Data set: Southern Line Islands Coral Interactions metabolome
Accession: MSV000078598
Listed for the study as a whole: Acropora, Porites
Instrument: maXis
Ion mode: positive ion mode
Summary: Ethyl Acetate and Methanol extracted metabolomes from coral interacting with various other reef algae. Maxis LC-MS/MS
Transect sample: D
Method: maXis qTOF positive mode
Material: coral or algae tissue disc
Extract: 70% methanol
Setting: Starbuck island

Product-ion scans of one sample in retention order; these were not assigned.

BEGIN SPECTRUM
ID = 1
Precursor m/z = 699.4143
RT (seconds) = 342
Product m/z	Rel. Int.
180.9295	16
240.1095	17
289.1643	18
290.1602	19
304.8766	21
337.0694	18
337.1776	100
338.1116	16
338.1778	25
349.1615	22
353.1712	47
355.1855	51
357.2082	19
367.1849	26
368.1926	27
369.2003	65
370.2083	17
371.1757	16
371.2111	26
383.1814	40
384.1861	26
385.1957	91
386.1986	47
386.2514	23
387.1729	23
387.2112	50
388.2141	25
667.3009	20
END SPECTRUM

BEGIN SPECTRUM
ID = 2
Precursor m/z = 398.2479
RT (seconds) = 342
Product m/z	Rel. Int.
138.0571	4
158.0630	8
161.9974	5
197.0122	4
203.0927	10
231.0882	100
231.2883	4
232.0930	23
233.0944	5
243.0608	4
256.1029	5
258.1162	4
263.0825	8
269.1354	5
280.1371	4
283.1378	4
289.1474	5
296.1246	7
297.1354	9
298.1414	9
300.1295	5
337.1754	5
338.2101	15
366.2064	37
367.2057	15
368.1765	4
368.2158	16
369.2168	4
END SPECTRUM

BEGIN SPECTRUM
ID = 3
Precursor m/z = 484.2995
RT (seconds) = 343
Product m/z	Rel. Int.
121.1011	22
140.0662	26
158.0846	21
160.0861	23
173.0813	21
191.0945	20
266.1932	36
272.1051	20
290.8353	21
294.1882	33
295.1826	19
322.1325	20
323.1729	19
326.2141	28
338.1571	26
369.1980	36
377.2290	37
407.2331	100
408.2362	22
424.2582	20
432.8632	20
435.2257	79
436.2334	21
439.2522	41
452.2588	27
453.2571	22
457.2947	40
467.2546	43
END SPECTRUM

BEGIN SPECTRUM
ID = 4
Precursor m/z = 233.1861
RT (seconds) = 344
Product m/z	Rel. Int.
117.0680	28
120.0935	30
128.0613	28
130.0752	24
132.0804	26
135.0037	34
137.0954	24
140.0192	25
141.0645	29
151.0380	28
156.0943	28
161.0539	25
161.0944	27
163.0176	28
165.0005	26
165.1360	26
166.0735	28
169.0699	26
173.9335	29
176.0424	28
177.0791	27
178.0902	29
178.9979	26
181.9189	27
192.9950	28
201.0855	28
226.1205	100
227.1365	52
END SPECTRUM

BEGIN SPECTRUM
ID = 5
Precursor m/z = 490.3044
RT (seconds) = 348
Product m/z	Rel. Int.
104.1067	25
116.0752	10
119.0293	13
124.9989	10
128.0808	12
144.0631	39
144.0998	16
145.0974	11
151.0649	10
151.1163	11
166.0606	22
166.0889	10
184.0726	100
185.0783	15
185.0953	10
215.1150	10
235.1822	10
236.1452	15
273.1569	11
277.2113	10
279.1732	13
284.0765	10
307.2332	13
401.2383	13
404.2580	14
408.1450	10
433.2196	11
444.2546	22
END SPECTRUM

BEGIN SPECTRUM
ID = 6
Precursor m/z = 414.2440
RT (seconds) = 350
Product m/z	Rel. Int.
119.0862	26
133.0582	21
134.0663	13
135.0776	13
166.0913	15
174.1066	13
177.8213	13
205.1302	14
206.1205	13
226.1261	19
245.1019	23
246.1042	20
247.0850	21
248.0854	13
272.0894	16
279.0699	19
282.1094	13
282.9401	14
283.1109	13
302.1857	18
312.1197	20
314.1391	29
352.1970	25
354.2032	17
382.1998	100
383.1998	43
384.2141	30
385.2023	24
END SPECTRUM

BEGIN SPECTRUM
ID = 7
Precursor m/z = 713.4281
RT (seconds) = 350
Product m/z	Rel. Int.
123.1178	7
133.0979	9
237.1027	7
337.1776	100
338.1730	19
339.1945	8
367.1875	33
368.1888	17
369.2029	92
370.2059	20
371.2186	11
382.8433	7
383.1866	19
384.1927	8
385.1973	20
397.1929	30
398.1984	11
399.1476	8
399.2118	78
400.2191	50
401.2010	21
401.2313	38
402.1972	8
402.2293	11
418.0432	8
445.2364	9
488.1491	9
513.9650	8
END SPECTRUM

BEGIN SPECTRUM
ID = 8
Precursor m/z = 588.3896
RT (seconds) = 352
Product m/z	Rel. Int.
104.1070	19
149.1358	9
181.0792	8
184.0725	100
184.1273	10
206.0889	8
211.1224	8
242.1181	9
259.1241	9
263.1187	8
266.0810	9
271.0650	8
276.1968	16
277.1698	11
282.9869	9
289.1403	14
294.0514	9
303.0095	8
313.0767	9
327.1346	8
337.1750	11
340.0867	9
363.1749	12
489.3235	10
500.7129	8
501.5282	8
551.4062	8
571.2914	8
END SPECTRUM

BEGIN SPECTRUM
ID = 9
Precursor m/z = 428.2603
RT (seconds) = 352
Product m/z	Rel. Int.
109.1127	35
121.0965	39
127.0263	34
129.0306	40
130.0513	37
135.0798	45
135.1158	38
143.0831	62
144.0704	39
157.1050	37
158.0669	46
159.0732	37
194.1050	40
213.1632	43
246.0741	100
246.1109	46
247.0752	57
255.1054	35
259.1168	41
260.0798	39
261.1053	70
352.1904	68
352.2734	41
366.2078	38
366.2373	60
369.2021	56
399.2107	85
426.2548	48
END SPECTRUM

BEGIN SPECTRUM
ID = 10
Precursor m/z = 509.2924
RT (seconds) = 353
Product m/z	Rel. Int.
86.0680	54
105.0636	57
127.0689	56
147.1035	48
171.9466	54
213.1836	55
229.0385	57
254.1153	57
266.1872	52
277.1545	51
310.6796	53
321.1241	58
337.1690	54
341.0124	53
341.1337	54
343.9554	55
344.1400	57
350.1437	63
350.2070	49
367.1813	58
371.1540	52
373.0076	55
394.7101	71
405.1502	55
475.3320	49
476.1394	55
502.9557	57
507.2600	100
END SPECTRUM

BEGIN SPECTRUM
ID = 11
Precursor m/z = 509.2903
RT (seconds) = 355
Product m/z	Rel. Int.
127.0578	63
135.0406	61
144.0649	100
155.0859	73
158.9716	57
170.1142	57
226.1128	59
231.0823	63
235.0231	59
236.1428	59
237.2252	69
243.1351	60
271.1831	59
281.1484	76
289.1066	68
308.9805	67
337.1691	72
362.1289	73
393.1617	72
432.1054	80
437.9254	59
439.2300	64
442.2427	67
469.7983	59
476.2308	59
477.2998	63
492.4326	61
507.2725	71
END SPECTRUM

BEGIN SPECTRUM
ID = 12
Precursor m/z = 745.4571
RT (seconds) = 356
Product m/z	Rel. Int.
185.0839	8
337.1779	19
338.1798	15
339.1947	13
340.1978	9
353.1520	9
353.1766	8
355.1939	10
367.1838	23
369.2020	58
370.2066	22
371.2180	10
383.1836	9
383.2240	8
397.1968	17
399.1554	11
399.2119	100
400.2184	22
401.2245	44
402.2271	11
403.2391	9
411.2102	11
431.2361	30
432.2421	18
433.2144	9
433.2584	9
615.2988	8
727.4130	9
END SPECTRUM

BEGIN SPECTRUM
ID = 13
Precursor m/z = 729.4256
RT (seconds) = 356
Product m/z	Rel. Int.
121.0681	16
123.0471	16
294.2905	19
321.1787	20
337.1764	58
337.3652	15
338.1792	52
367.1901	16
368.1778	18
369.1534	16
369.2025	56
370.2050	28
379.1757	15
383.1833	55
385.1979	79
387.2115	18
397.1895	22
399.2130	29
401.2302	38
413.2581	16
414.2658	16
415.2064	100
416.2106	18
417.0020	18
417.2323	64
418.2191	44
504.6043	16
507.7926	17
END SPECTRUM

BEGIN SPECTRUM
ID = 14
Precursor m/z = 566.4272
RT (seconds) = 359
Product m/z	Rel. Int.
104.1050	58
169.0800	18
181.1624	19
200.1325	18
235.1330	19
236.1484	100
237.1520	33
248.2138	23
250.1775	23
251.1260	26
276.1946	20
299.1417	18
331.2622	37
337.1807	32
371.2493	25
385.3123	22
390.8289	22
443.2981	18
461.3196	32
505.2254	33
506.2310	32
506.2779	20
510.2625	21
530.4009	19
545.3772	39
546.3832	28
548.3933	83
564.3805	25
END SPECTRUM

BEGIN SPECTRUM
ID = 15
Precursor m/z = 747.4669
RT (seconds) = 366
Product m/z	Rel. Int.
309.1514	9
337.1774	15
338.1822	8
339.1896	9
341.2029	10
353.1467	7
367.1878	18
368.1875	7
369.2029	66
370.2051	21
371.2124	15
373.2064	8
373.2503	8
383.1902	13
383.2050	8
385.2004	24
397.1987	7
399.2137	100
400.2155	19
401.2275	75
402.2268	20
403.2400	8
415.2012	15
429.2263	7
431.2400	51
432.2468	9
433.2167	7
437.1945	48
END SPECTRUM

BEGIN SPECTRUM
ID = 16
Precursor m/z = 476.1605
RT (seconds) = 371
Product m/z	Rel. Int.
135.1162	20
148.0781	13
183.0776	13
203.0972	21
219.0179	12
228.1075	13
237.9709	12
257.1423	27
265.0985	14
268.1373	20
280.9618	12
296.1232	19
297.1693	20
307.1100	22
308.9978	79
310.9979	100
312.0000	16
322.1861	20
327.2035	12
329.1685	12
342.9810	13
350.1712	23
355.1584	14
376.0656	18
392.0735	13
444.1136	39
446.1130	44
474.2663	22
END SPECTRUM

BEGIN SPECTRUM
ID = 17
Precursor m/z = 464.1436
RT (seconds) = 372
Product m/z	Rel. Int.
132.0986	25
191.0201	25
206.0890	25
235.9730	32
236.1015	25
244.0919	26
294.9880	55
296.1221	57
297.1938	26
308.1683	25
308.9978	25
310.1439	34
310.9955	52
322.1777	31
361.0569	27
365.1895	34
365.2220	25
376.0554	38
378.0568	38
395.0662	25
403.2736	29
429.2289	34
444.1190	94
445.0959	34
446.1117	100
446.1775	25
447.1143	38
462.1322	89
END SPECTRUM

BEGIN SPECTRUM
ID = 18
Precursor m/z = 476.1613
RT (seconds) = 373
Product m/z	Rel. Int.
104.0584	14
109.1025	16
111.0822	17
155.1752	16
164.9442	17
168.0671	15
208.1085	15
235.1942	16
240.1018	15
240.1250	15
255.0779	15
256.0936	26
268.1284	14
282.1306	15
296.1259	25
309.0003	94
310.9952	100
312.0027	19
326.0201	18
355.2275	15
367.1918	20
376.0529	18
378.0521	19
379.0498	16
444.1144	48
444.3047	16
445.1180	26
446.1198	37
END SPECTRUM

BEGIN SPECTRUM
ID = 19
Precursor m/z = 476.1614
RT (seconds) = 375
Product m/z	Rel. Int.
70.0085	25
167.0211	25
202.0828	29
230.0789	30
236.2024	24
237.9745	31
282.1139	39
283.1160	25
291.1407	27
294.1472	27
296.1273	24
308.9991	89
310.0034	35
310.9951	100
325.0143	25
339.1553	33
340.9904	30
342.9911	26
350.1763	40
354.1514	30
376.0468	34
378.0561	63
383.2292	97
444.1157	84
445.1091	34
445.1968	25
446.1172	56
474.2590	33
END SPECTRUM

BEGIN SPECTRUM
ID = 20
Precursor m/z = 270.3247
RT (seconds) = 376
Product m/z	Rel. Int.
98.9790	18
104.0602	21
110.9771	20
117.0700	20
124.9909	22
128.0625	33
133.1023	20
140.9909	21
143.0926	27
145.0995	19
154.0761	19
156.1695	59
158.1069	21
158.1897	100
158.9589	20
159.1974	24
163.0781	20
167.0882	29
169.1005	20
176.1529	24
180.0896	23
183.0154	23
196.0035	21
203.1933	21
206.1049	23
228.9359	19
245.0068	20
247.0658	18
END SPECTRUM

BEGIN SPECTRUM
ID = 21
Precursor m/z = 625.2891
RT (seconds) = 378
Product m/z	Rel. Int.
109.1024	10
115.0374	12
147.0577	12
167.0391	11
175.1060	11
223.0955	9
239.0127	12
240.9923	9
277.1352	13
279.1580	15
281.1251	12
300.9725	10
309.1136	11
326.2058	9
336.1782	10
343.0341	16
383.1767	15
399.2478	100
400.2514	47
401.2642	15
415.2049	13
425.1704	10
469.1558	9
514.2537	10
525.1956	13
582.2330	11
607.2263	10
623.2466	10
END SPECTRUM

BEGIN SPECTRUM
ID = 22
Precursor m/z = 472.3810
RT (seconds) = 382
Product m/z	Rel. Int.
93.0663	5
104.1131	6
112.9865	5
130.0500	5
144.1023	9
160.9830	5
177.0312	5
178.9989	8
187.1093	5
200.1296	6
208.1227	5
236.1479	100
237.1548	13
241.0725	6
243.1071	6
259.1062	6
299.1210	6
309.0018	11
341.1190	5
353.1437	11
399.2389	5
408.3857	5
443.3358	5
454.3503	18
455.3432	9
457.3497	5
458.2951	6
470.3496	6
END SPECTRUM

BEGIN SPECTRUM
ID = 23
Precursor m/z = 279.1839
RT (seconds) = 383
Product m/z	Rel. Int.
98.9770	48
105.0689	43
107.0487	40
109.1023	40
117.0699	48
119.0835	88
129.0668	50
131.0013	41
131.0839	66
133.0656	70
141.0709	55
149.0223	94
152.0496	42
155.0829	43
156.0905	80
165.0690	100
167.0969	59
168.0876	65
174.9373	42
181.1018	54
191.1108	41
193.1010	58
198.1130	43
210.1230	45
211.1108	42
218.1319	50
263.1606	42
277.2665	57
END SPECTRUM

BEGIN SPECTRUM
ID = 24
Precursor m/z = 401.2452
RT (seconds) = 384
Product m/z	Rel. Int.
109.1025	29
121.1025	28
122.1042	26
135.1171	26
145.1014	45
156.0918	26
166.1350	29
168.1047	35
171.1179	26
179.0002	49
184.0809	27
185.0272	26
231.0907	57
232.0945	28
233.0928	36
237.1243	29
254.1189	31
265.1881	39
298.1540	42
339.2106	39
352.9281	28
353.1487	45
367.1848	74
368.2045	100
369.2047	52
385.2252	30
398.2393	35
399.2159	75
END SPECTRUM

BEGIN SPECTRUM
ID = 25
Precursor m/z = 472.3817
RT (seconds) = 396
Product m/z	Rel. Int.
104.1070	6
138.0407	4
144.1020	9
161.0967	4
161.1346	6
163.1176	4
165.0156	3
183.0263	3
193.0169	4
200.1297	3
219.2151	6
222.1244	4
236.1484	100
237.1495	18
237.2338	4
238.1536	9
296.1304	5
299.2481	4
308.0398	4
308.9977	10
327.1672	4
367.1954	4
367.2924	5
381.1992	5
383.2100	6
444.1106	7
454.3526	17
455.3539	8
END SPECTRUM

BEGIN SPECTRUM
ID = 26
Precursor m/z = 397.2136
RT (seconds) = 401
Product m/z	Rel. Int.
129.0715	32
133.0658	40
136.1207	24
143.0892	28
151.1040	27
153.0307	27
159.0760	26
165.0312	24
167.1139	23
168.0982	23
170.9800	23
171.1231	23
178.9998	53
181.0168	39
201.1166	23
212.2521	26
220.1239	25
231.0896	100
237.0416	34
266.0912	25
266.1854	26
277.0986	27
283.0991	24
295.1331	33
317.1155	36
342.0907	24
367.1883	93
368.1975	43
END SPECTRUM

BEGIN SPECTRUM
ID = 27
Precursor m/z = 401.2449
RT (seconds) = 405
Product m/z	Rel. Int.
100.9852	30
111.0907	30
114.0907	29
119.0853	65
133.1035	30
144.0946	30
159.0665	31
160.9928	31
170.1041	29
171.1157	49
175.1569	31
187.1461	34
195.1077	29
222.1343	36
223.0304	30
236.9760	100
249.1100	30
250.1832	32
253.1300	33
261.0714	31
265.1927	34
283.2626	64
299.1297	47
304.0340	30
367.1831	76
369.1988	38
383.2917	29
399.2318	31
END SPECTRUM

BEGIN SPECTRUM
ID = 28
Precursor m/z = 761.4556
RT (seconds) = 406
Product m/z	Rel. Int.
321.1841	9
337.1736	7
339.1921	5
353.2070	16
367.1813	7
369.2032	24
370.2059	6
371.2229	7
373.1348	6
381.2010	7
383.1819	14
383.2210	25
384.1801	5
384.2223	5
387.2193	6
399.1445	5
399.2155	10
400.2141	6
401.2269	28
402.2278	9
413.2500	9
415.2074	100
416.2133	33
417.2142	7
431.2387	5
445.2137	5
445.2563	6
447.2187	5
END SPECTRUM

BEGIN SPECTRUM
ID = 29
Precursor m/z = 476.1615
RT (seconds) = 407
Product m/z	Rel. Int.
144.1033	13
216.0994	9
236.1104	7
236.1494	99
237.1521	21
240.0999	13
257.1343	19
308.1201	10
308.9977	51
310.0058	11
310.9947	37
312.0043	23
322.1806	11
337.2101	10
342.9851	9
377.0506	11
383.2162	19
407.0110	7
415.2391	19
416.2448	13
444.1196	30
445.1045	13
446.1203	20
447.1542	9
449.1271	10
456.3671	14
474.2599	19
474.3752	100
END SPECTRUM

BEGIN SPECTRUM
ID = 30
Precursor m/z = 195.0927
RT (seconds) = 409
Product m/z	Rel. Int.
91.0555	24
106.0739	24
106.8790	30
115.0566	26
120.0541	25
121.1010	25
122.0710	24
123.0140	23
128.0603	46
128.9841	32
131.0894	29
135.0915	29
135.1169	26
137.0976	27
138.9706	25
144.0896	26
151.0036	24
154.0788	24
157.0726	24
160.0500	27
160.9895	82
165.0630	27
174.9690	25
175.0001	27
179.0011	100
179.0948	33
187.0087	25
192.0503	25
END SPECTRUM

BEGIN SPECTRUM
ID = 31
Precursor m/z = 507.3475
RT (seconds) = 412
Product m/z	Rel. Int.
81.9025	42
119.0489	41
151.0845	40
160.9896	38
175.1537	44
176.9944	39
185.0869	36
191.1387	39
194.9985	69
233.1939	40
281.1756	37
287.0954	43
301.1214	42
305.0980	41
325.2786	40
327.1606	41
331.0565	41
337.1800	46
339.0275	62
353.1339	42
355.1546	41
376.0513	40
381.1788	37
425.2367	37
455.8109	42
474.1382	37
505.1928	37
505.3329	100
END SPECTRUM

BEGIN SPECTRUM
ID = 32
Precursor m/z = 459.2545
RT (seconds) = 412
Product m/z	Rel. Int.
115.0781	62
124.0806	79
128.0605	67
131.0008	67
133.0627	84
165.1003	60
166.0966	60
166.9416	63
181.1198	60
203.0094	82
206.1151	69
217.0959	75
244.0395	62
251.1012	93
253.0224	78
259.1279	63
273.0484	69
273.0889	66
279.1002	62
295.1008	64
297.1820	85
307.0616	62
337.2110	78
372.1900	84
399.2104	100
412.2528	66
413.2557	62
430.1555	69
END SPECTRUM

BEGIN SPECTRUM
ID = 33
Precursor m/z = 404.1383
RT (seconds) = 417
Product m/z	Rel. Int.
100.1170	6
119.0860	7
130.0653	8
131.0725	6
131.0836	7
143.0865	5
149.0923	7
155.0836	10
157.0993	5
158.0597	10
161.0944	6
167.1473	5
186.0500	5
223.1492	8
224.0991	8
235.9728	7
236.9774	100
237.9817	30
238.9761	87
239.9822	23
281.9935	8
284.0898	5
295.2134	5
304.0342	12
306.0315	7
374.1095	12
375.1076	7
376.1101	9
END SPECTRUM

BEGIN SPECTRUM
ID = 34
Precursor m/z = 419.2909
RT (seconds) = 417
Product m/z	Rel. Int.
119.0858	44
121.0989	51
155.0844	46
157.1049	44
163.0123	77
181.1009	58
195.1104	44
196.1265	44
197.1337	47
200.9190	41
210.1377	43
214.0712	51
215.1733	42
227.1404	42
236.0950	45
250.9918	69
251.0912	100
252.0986	69
262.1643	42
268.1731	45
275.1558	49
293.1324	68
306.1465	45
309.1953	56
329.1108	42
329.2011	44
388.2330	83
417.2875	57
END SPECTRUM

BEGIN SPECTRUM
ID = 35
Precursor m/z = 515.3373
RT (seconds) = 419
Product m/z	Rel. Int.
98.9850	83
125.0534	81
147.1181	96
175.0349	88
175.0744	100
178.1293	81
185.1300	81
187.1122	92
190.1299	85
191.1770	85
195.1270	90
206.0892	81
215.0302	88
219.1150	81
236.1475	92
241.1098	88
287.1507	90
326.0020	88
340.2853	83
342.9634	94
348.1543	83
389.2426	88
411.2023	81
438.2464	83
456.2950	92
498.3069	92
505.3336	87
512.3960	92
END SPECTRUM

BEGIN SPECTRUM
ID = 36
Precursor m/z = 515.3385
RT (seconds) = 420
Product m/z	Rel. Int.
110.9753	51
125.0932	49
131.0690	49
135.0754	50
135.1124	51
144.1113	52
149.1336	57
165.0900	45
177.0923	52
184.0403	65
201.1306	51
215.2347	54
222.0861	50
225.1098	45
234.0693	48
236.1568	100
348.8790	48
351.0423	67
354.2229	58
401.2262	49
408.2575	48
414.8916	67
449.2227	46
459.2164	52
459.2690	48
486.1830	48
493.1445	54
507.2192	63
END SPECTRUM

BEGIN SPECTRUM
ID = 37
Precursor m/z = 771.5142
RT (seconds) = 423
Product m/z	Rel. Int.
231.1187	30
294.7005	31
300.0962	32
309.2151	29
321.1843	51
329.2278	38
347.6680	36
349.1689	36
363.2227	47
366.2198	44
367.2204	100
411.2253	59
413.2303	70
415.2487	55
422.2290	32
425.2018	36
425.2334	53
427.2357	53
427.3238	29
429.2671	37
458.3081	29
490.2755	36
514.6060	34
523.2658	29
525.3303	36
541.2514	29
565.2899	29
736.3678	34
END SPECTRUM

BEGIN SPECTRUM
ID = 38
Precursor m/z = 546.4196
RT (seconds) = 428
Product m/z	Rel. Int.
108.0884	11
109.0985	9
121.0652	9
133.0832	10
144.1048	11
159.0925	11
173.1340	9
236.0602	9
236.1492	100
247.2037	14
248.2067	16
251.1298	9
270.3201	9
291.2326	15
295.1626	10
301.1378	12
302.1483	9
315.1766	9
366.2244	9
368.2000	9
399.7094	9
432.2679	12
434.0906	10
475.2100	10
483.8634	11
489.4088	9
509.1943	9
532.4047	37
END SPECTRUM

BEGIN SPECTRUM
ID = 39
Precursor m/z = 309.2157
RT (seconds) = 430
Product m/z	Rel. Int.
107.0457	54
108.0509	32
109.1023	28
125.9943	35
133.0978	34
134.0616	29
135.9464	50
137.0586	100
148.0199	43
149.0970	45
154.0811	34
155.0338	32
163.0680	41
165.0897	36
169.1084	35
173.1387	38
181.0846	32
192.0833	31
197.0946	34
206.1061	31
208.0910	42
226.9438	36
234.1086	32
241.1127	31
271.1601	31
279.0597	39
293.1375	32
306.8570	34
END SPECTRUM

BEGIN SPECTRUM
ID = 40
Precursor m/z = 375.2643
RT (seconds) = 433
Product m/z	Rel. Int.
108.0426	48
118.0756	46
140.1415	52
147.1195	62
148.9949	47
158.1020	48
161.0992	51
169.0981	67
180.0069	59
181.0124	53
184.1224	49
185.1353	48
187.0930	47
211.1080	48
234.1087	48
246.1204	54
249.1039	100
264.1141	49
265.1145	48
275.1536	55
277.1778	55
285.1741	60
315.0486	49
315.6848	47
316.1715	62
317.2356	47
351.7172	49
373.2398	54
END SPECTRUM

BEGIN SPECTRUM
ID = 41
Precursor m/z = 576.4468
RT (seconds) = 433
Product m/z	Rel. Int.
100.0213	17
107.0457	16
119.0878	16
132.0940	19
158.1145	17
175.1323	20
183.1179	16
193.9720	17
200.1240	28
215.1195	17
236.1478	100
237.1547	28
246.9423	16
249.1051	20
265.0821	16
277.1281	17
286.3089	39
289.9228	17
296.8809	16
324.2756	19
430.3406	16
447.1786	17
478.2700	18
550.0521	16
558.3995	34
558.4421	20
573.3915	17
574.4020	21
END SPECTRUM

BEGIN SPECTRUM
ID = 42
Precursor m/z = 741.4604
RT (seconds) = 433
Product m/z	Rel. Int.
95.0603	7
107.0848	8
184.0752	7
211.1283	7
316.1836	8
317.2072	8
321.1806	100
322.1850	26
339.1846	7
344.1364	7
352.1922	7
375.2463	10
381.2010	10
382.2075	21
383.1694	7
383.2174	59
384.2226	12
385.2310	12
388.2442	10
397.2461	7
401.2497	8
410.1897	7
431.2398	13
566.3312	9
623.3825	7
683.3732	8
725.5515	7
738.4915	7
END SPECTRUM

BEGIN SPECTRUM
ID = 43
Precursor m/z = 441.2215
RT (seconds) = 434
Product m/z	Rel. Int.
105.0697	100
107.0914	48
109.0690	55
133.0656	48
147.1083	48
153.1240	50
169.0902	52
176.1450	49
177.1396	58
181.1083	54
187.1146	58
203.1394	48
209.0941	50
213.0905	74
236.1685	53
237.1054	54
277.1156	49
284.2101	51
299.2103	68
325.1396	58
325.6638	62
338.1422	61
352.2471	50
365.0319	50
371.1510	77
381.2517	50
438.3060	48
438.7793	51
END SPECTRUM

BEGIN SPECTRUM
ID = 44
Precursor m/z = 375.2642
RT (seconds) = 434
Product m/z	Rel. Int.
91.0562	59
129.0735	96
131.0847	48
133.1023	59
135.1191	51
143.0902	49
155.0821	52
157.0974	57
158.0994	52
159.1196	82
167.0849	56
169.1031	59
173.1360	49
175.1058	61
177.0522	51
186.0896	50
193.0914	57
212.1444	51
230.9157	53
241.1218	52
249.1049	89
272.0258	67
273.1464	100
289.1774	64
292.2146	52
293.1169	59
315.1967	52
316.2081	50
END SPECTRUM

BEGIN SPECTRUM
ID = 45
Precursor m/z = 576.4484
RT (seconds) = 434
Product m/z	Rel. Int.
111.0044	22
129.0645	22
145.1043	22
146.9804	25
160.1179	25
173.0810	20
198.1353	23
200.1238	22
206.0889	22
219.0970	20
236.1462	100
253.1642	21
261.1111	28
267.1729	20
291.2287	24
305.1855	29
305.2377	23
358.2455	20
362.2271	23
367.0196	22
388.6674	26
389.2208	20
401.2653	22
409.1218	21
558.4092	54
559.4133	25
560.4406	21
573.4552	21
END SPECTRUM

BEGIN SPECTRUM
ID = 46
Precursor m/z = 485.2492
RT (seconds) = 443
Product m/z	Rel. Int.
109.1004	29
119.0944	25
125.0957	28
140.1440	25
174.1356	26
175.0719	25
177.1585	25
185.1355	26
187.1504	25
206.0750	25
228.1254	25
229.0779	25
273.1304	26
297.2413	27
339.1995	29
339.3572	33
343.3950	28
343.8746	28
349.2769	29
353.2047	25
361.2625	26
361.3306	29
367.2200	35
389.1744	30
427.2462	100
428.2462	26
446.2535	30
453.2858	28
END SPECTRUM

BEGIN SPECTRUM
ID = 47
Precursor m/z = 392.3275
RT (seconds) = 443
Product m/z	Rel. Int.
103.9549	50
134.1079	49
149.0273	40
150.0856	36
155.0389	44
159.1173	38
164.1017	37
170.1143	43
173.0844	44
188.1482	44
197.1340	50
208.1028	49
210.1348	37
227.1420	43
228.1360	42
229.1440	36
229.9463	36
248.1168	42
276.1895	100
277.1449	40
279.1499	38
280.9551	49
283.1378	39
288.2108	43
293.2196	38
324.0645	36
332.2560	44
363.1261	36
END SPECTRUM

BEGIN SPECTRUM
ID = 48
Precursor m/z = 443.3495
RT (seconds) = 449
Product m/z	Rel. Int.
91.0573	81
98.9790	72
99.0522	74
157.1049	76
171.1176	76
187.0221	76
195.1184	69
195.1462	79
214.1552	76
219.0175	69
226.0840	100
242.0809	76
251.1384	72
267.0591	71
281.1515	76
301.1656	74
341.1850	86
344.0438	93
352.3069	78
355.3620	69
383.2324	98
398.2410	76
399.2325	71
403.2333	76
415.1950	84
417.2130	76
430.7821	71
440.2355	69
END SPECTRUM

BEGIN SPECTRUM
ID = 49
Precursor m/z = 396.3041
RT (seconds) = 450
Product m/z	Rel. Int.
144.0178	16
150.1315	23
153.0501	19
154.0292	17
171.1157	16
173.0749	16
175.0168	17
175.1137	16
188.0633	19
189.0472	18
194.1548	19
196.0815	15
202.1251	17
228.0995	15
229.1457	100
230.1451	41
232.0877	15
255.1092	15
261.1432	16
294.1776	17
296.2012	19
298.1787	25
299.1724	33
301.1137	15
303.1410	18
313.0308	16
364.2660	16
366.2797	27
END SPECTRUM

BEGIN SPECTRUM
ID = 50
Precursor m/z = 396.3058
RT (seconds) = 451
Product m/z	Rel. Int.
107.0828	20
111.1157	12
149.1357	12
161.0159	11
173.0822	12
176.0555	13
213.0763	12
215.1908	13
226.1441	12
229.1443	100
230.1504	28
231.0825	11
231.1460	11
266.1884	11
269.0799	12
278.1995	12
296.1977	28
298.1823	26
298.2110	14
307.1537	11
315.1265	13
336.2699	17
361.2321	12
365.1199	12
366.2783	44
367.2489	17
388.2717	12
394.2361	14
END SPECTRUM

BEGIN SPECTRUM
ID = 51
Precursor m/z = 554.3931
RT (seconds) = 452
Product m/z	Rel. Int.
157.1002	36
187.1067	32
197.0808	34
221.1023	31
277.1714	45
278.1530	33
282.2108	33
288.9308	42
295.1620	37
301.0727	34
313.2743	39
319.2241	36
375.2331	48
385.6642	33
389.2410	45
405.3068	30
407.1481	33
413.2430	36
422.7322	37
425.2691	38
447.2935	39
464.0013	30
499.2448	33
506.2512	31
524.4548	39
525.2893	31
552.4193	100
552.5161	39
END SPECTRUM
